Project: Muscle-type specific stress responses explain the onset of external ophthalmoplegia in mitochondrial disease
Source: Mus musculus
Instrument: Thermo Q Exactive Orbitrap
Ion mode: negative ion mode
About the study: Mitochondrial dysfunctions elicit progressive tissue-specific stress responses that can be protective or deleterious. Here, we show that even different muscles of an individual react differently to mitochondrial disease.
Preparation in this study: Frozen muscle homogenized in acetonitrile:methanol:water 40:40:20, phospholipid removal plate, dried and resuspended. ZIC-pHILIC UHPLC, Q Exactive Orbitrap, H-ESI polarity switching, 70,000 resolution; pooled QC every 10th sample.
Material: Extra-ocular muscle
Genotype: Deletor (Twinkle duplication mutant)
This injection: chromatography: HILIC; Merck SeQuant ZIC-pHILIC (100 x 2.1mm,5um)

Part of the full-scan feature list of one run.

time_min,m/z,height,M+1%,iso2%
21.54,60.022,2.9e5,-,-
21.56,61.988,3.7e6,-,-
21.56,156.013,1.2e6,-,-
21.56,115.040,6.7e5,-,-
21.56,75.009,5.5e5,-,-
21.56,191.020,3.5e5,-,-
21.58,91.022,3.1e6,-,-
21.58,143.071,3.3e5,-,-
21.60,171.139,3.8e5,-,-
21.62,87.009,7.1e5,-,-
21.64,80.965,9.3e5,-,-
21.64,103.015,3.3e5,-,-
21.64,102.056,3.1e5,-,-
21.64,91.649,2.6e5,-,-
21.64,199.170,2.6e5,-,-
21.66,86.025,5.0e5,-,-
21.68,212.075,4.1e6,-,-
21.72,191.020,4.2e5,-,-
21.72,94.993,3.1e5,-,-
21.74,213.078,6.7e5,-,-
21.74,87.045,4.3e5,-,-
21.77,112.052,1.9e6,-,-
21.79,62.013,3.0e5,-,-
21.83,239.140,2.5e5,-,-
21.85,60.981,3.4e6,-,-
21.91,116.072,3.3e5,-,-
21.91,101.025,2.9e5,-,-
21.93,98.950,1.1e6,-,-
21.93,135.945,5.1e5,-,-
21.93,103.015,2.3e5,-,-
21.95,117.020,4.8e5,-,-
21.95,129.092,3.2e5,-,-
22.01,60.996,3.1e6,-,-
22.01,100.946,4.8e5,-,-
22.01,74.025,2.3e5,-,-
22.03,60.999,1.2e6,-,-
22.07,165.041,3.5e5,-,-
22.07,171.139,2.6e5,-,-
22.23,60.021,3.4e5,-,-
22.25,233.155,2.8e5,-,-
22.27,199.170,3.3e5,-,-
22.27,154.087,3.3e5,-,-
22.29,60.988,2.0e6,-,-
22.29,101.025,2.0e5,-,-
22.33,75.009,2.9e5,-,-
22.33,91.649,2.4e5,-,-
22.33,72.009,2.3e5,-,-
22.37,62.013,3.9e5,-,-
22.39,60.988,1.6e6,-,-
22.41,59.997,3.7e5,-,-
22.53,102.056,3.3e5,-,-
22.55,74.025,2.5e5,-,-
22.57,129.092,2.8e5,-,-
22.59,60.988,2.5e6,-,-
22.59,60.999,2.0e6,-,-
22.59,60.998,1.4e6,-,-
22.61,87.045,3.9e5,-,-
22.71,60.021,4.2e5,-,-
22.71,72.009,3.1e5,-,-
22.75,60.998,2.5e6,-,-
22.77,60.988,2.5e6,-,-
22.77,213.078,3.6e5,-,-
22.83,239.059,2.8e5,-,-
22.85,103.015,2.8e5,-,-
22.85,91.649,1.7e5,-,-
22.97,62.013,4.0e5,-,-
23.05,121.041,3.1e5,-,-
23.07,172.958,1.8e5,-,-
23.21,61.005,2.0e6,-,-
23.21,87.045,2.8e5,-,-
23.25,89.025,5.2e6,-,-
23.31,115.040,3.5e5,-,-
23.37,60.988,2.0e6,-,-
23.37,90.028,3.9e5,-,-
23.37,86.025,3.6e5,-,-
23.39,60.998,1.7e6,-,-
23.41,60.021,4.5e5,-,-
23.45,91.649,1.8e5,-,-
23.47,61.005,5.3e6,-,-
23.49,116.072,3.4e5,-,-
23.51,61.006,2.9e6,-,-
23.55,179.056,2.1e5,-,-
23.59,129.092,3.1e5,-,-
23.61,60.999,1.5e6,-,-
23.61,60.942,4.6e5,-,-
23.63,61.012,5.5e5,-,-
23.67,265.147,3.1e5,-,-
23.69,165.041,3.3e5,-,-
23.71,96.970,3.1e5,-,-
23.81,199.170,2.5e5,-,-
23.83,154.087,2.3e5,-,-
23.89,116.072,2.5e5,-,-
23.91,60.988,1.9e6,-,-
